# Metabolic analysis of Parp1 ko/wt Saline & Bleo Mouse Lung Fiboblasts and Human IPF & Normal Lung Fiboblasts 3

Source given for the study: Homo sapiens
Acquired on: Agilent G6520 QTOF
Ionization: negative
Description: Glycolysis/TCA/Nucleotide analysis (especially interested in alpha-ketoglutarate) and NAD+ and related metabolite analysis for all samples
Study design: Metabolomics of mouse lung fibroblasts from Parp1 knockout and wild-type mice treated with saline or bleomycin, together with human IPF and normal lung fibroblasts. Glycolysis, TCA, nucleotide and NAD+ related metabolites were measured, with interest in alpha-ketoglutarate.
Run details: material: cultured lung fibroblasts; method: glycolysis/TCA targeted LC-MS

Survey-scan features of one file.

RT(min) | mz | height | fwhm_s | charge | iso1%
19.31 | 176.044 | 9.5e2 | 45 | - | -
19.34 | 227.201 | 9.5e2 | 93 | - | -
19.38 | 345.089 | 7.3e2 | 9 | - | -
19.39 | 1031.021 | 1.0e3 | 7 | - | -
19.39 | 188.903 | 9.4e2 | 16 | - | -
19.39 | 1080.006 | 6.9e2 | 87 | - | -
19.41 | 174.954 | 2.1e3 | 12 | - | -
19.43 | 325.016 | 1.2e3 | 7 | - | -
19.43 | 259.024 | 8.9e2 | 19 | - | -
19.44 | 208.071 | 9.2e2 | 44 | - | -
19.46 | 210.917 | 2.0e3 | 24 | - | -
19.46 | 152.938 | 1.1e3 | 238 | - | -
19.48 | 129.091 | 8.7e2 | 16 | - | -
19.48 | 996.289 | 7.0e2 | 8 | - | -
19.51 | 229.009 | 1.6e3 | 56 | - | -
19.51 | 142.998 | 8.4e2 | 34 | - | -
19.53 | 325.021 | 1.5e3 | 18 | - | -
19.53 | 114.925 | 9.5e2 | 66 | - | -
19.53 | 233.924 | 8.6e2 | 23 | - | -
19.54 | 174.951 | 1.9e3 | 5 | - | -
19.54 | 285.099 | 1.2e3 | 23 | - | -
19.54 | 651.092 | 1.0e3 | 13 | - | -
19.54 | 115.075 | 9.5e2 | 94 | - | -
19.56 | 170.907 | 1.2e3 | 70 | - | -
19.58 | 284.844 | 1.0e3 | 33 | - | -
19.58 | 193.052 | 9.5e2 | 36 | - | -
19.59 | 281.246 | 9.0e2 | 42 | - | -
19.61 | 274.050 | 1.1e3 | 103 | - | -
19.64 | 230.913 | 1.5e3 | 147 | - | -
19.64 | 270.876 | 1.1e3 | 15 | - | -
19.64 | 304.777 | 7.7e2 | 23 | - | -
19.66 | 143.107 | 7.8e2 | 46 | - | -
19.69 | 206.868 | 8.7e2 | 47 | - | -
19.69 | 156.944 | 7.6e2 | 47 | - | -
19.73 | 306.855 | 9.3e2 | 11 | - | -
19.76 | 155.946 | 9.5e2 | 39 | - | -
19.76 | 292.893 | 8.7e2 | 42 | - | -
19.78 | 241.217 | 1.1e3 | 35 | - | -
19.78 | 116.925 | 7.2e2 | 23 | - | -
19.79 | 310.896 | 8.6e2 | 9 | - | -
19.81 | 150.944 | 7.7e2 | 36 | - | -
19.84 | 448.004 | 1.1e3 | 12 | - | -
19.84 | 259.019 | 1.0e3 | 7 | - | -
19.86 | 132.939 | 2.3e3 | 146 | - | -
19.86 | 441.039 | 1.9e3 | 12 | - | -
19.86 | 807.990 | 1.6e3 | 28 | - | -
19.86 | 539.907 | 8.4e2 | 13 | - | -
19.86 | 306.850 | 6.9e2 | 5 | - | -
19.88 | 248.971 | 2.6e3 | 80 | - | -
19.88 | 346.055 | 9.8e2 | 14 | - | -
19.88 | 499.951 | 9.2e2 | 12 | - | -
19.89 | 537.908 | 1.7e3 | 11 | - | -
19.89 | 248.883 | 1.3e3 | 28 | - | -
19.89 | 487.283 | 1.1e3 | 44 | - | -
19.91 | 270.932 | 1.7e3 | 108 | - | -
19.91 | 248.879 | 1.1e3 | 9 | - | -
19.91 | 158.988 | 7.3e2 | 27 | - | -
19.93 | 402.991 | 8.4e2 | 8 | - | -
19.94 | 270.878 | 9.9e2 | 5 | - | -
19.96 | 284.846 | 1.1e3 | 16 | - | -
19.98 | 274.053 | 8.0e2 | 14 | - | -
19.98 | 236.859 | 7.6e2 | 25 | - | -
19.99 | 982.295 | 9.0e2 | 9 | - | -
19.99 | 134.936 | 7.0e2 | 10 | - | -
20.04 | 192.956 | 2.4e3 | 253 | - | -
20.04 | 246.889 | 2.1e3 | 291 | - | -
20.04 | 284.270 | 7.5e2 | 7 | - | -
20.06 | 330.901 | 7.9e2 | 22 | - | -
20.08 | 188.902 | 9.5e2 | 56 | - | -
20.11 | 156.943 | 7.3e2 | 33 | - | -
20.13 | 259.017 | 1.1e3 | 8 | - | -
20.13 | 284.842 | 9.7e2 | 8 | - | -
20.14 | 248.880 | 1.3e3 | 8 | - | -
20.14 | 339.032 | 9.3e2 | 42 | - | -
20.16 | 487.288 | 8.8e2 | 6 | - | -
20.18 | 168.912 | 1.7e3 | 138 | - | -
20.18 | 170.908 | 1.3e3 | 14 | - | -
20.18 | 327.014 | 1.0e3 | 76 | - | -
20.18 | 344.805 | 7.3e2 | 70 | - | -
20.19 | 193.053 | 9.3e2 | 10 | - | -
20.21 | 94.980 | 1.5e3 | 148 | - | -
20.21 | 233.923 | 9.3e2 | 55 | - | -
20.24 | 285.100 | 1.3e3 | 37 | - | -
20.26 | 270.879 | 8.5e2 | 11 | - | -
20.26 | 299.005 | 7.3e2 | 16 | - | -
20.26 | 856.979 | 7.1e2 | 99 | - | -
20.28 | 322.817 | 8.7e2 | 18 | - | -
20.28 | 194.903 | 7.1e2 | 16 | - | -
20.29 | 325.018 | 2.0e3 | 65 | 1 | 23
20.31 | 284.844 | 1.2e3 | 8 | - | -
20.33 | 755.982 | 9.6e2 | 61 | - | -
20.33 | 135.031 | 8.7e2 | 78 | - | -
20.38 | 193.053 | 1.1e3 | 69 | - | -
20.38 | 450.874 | 8.2e2 | 16 | - | -
20.38 | 1010.023 | 6.9e2 | 80 | - | -
20.39 | 259.023 | 1.0e3 | 13 | - | -
20.39 | 487.284 | 9.2e2 | 129 | - | -
20.41 | 500.021 | 1.4e3 | 13 | - | -
20.43 | 230.529 | 1.3e3 | 12 | - | -
20.43 | 234.921 | 1.1e3 | 52 | - | -
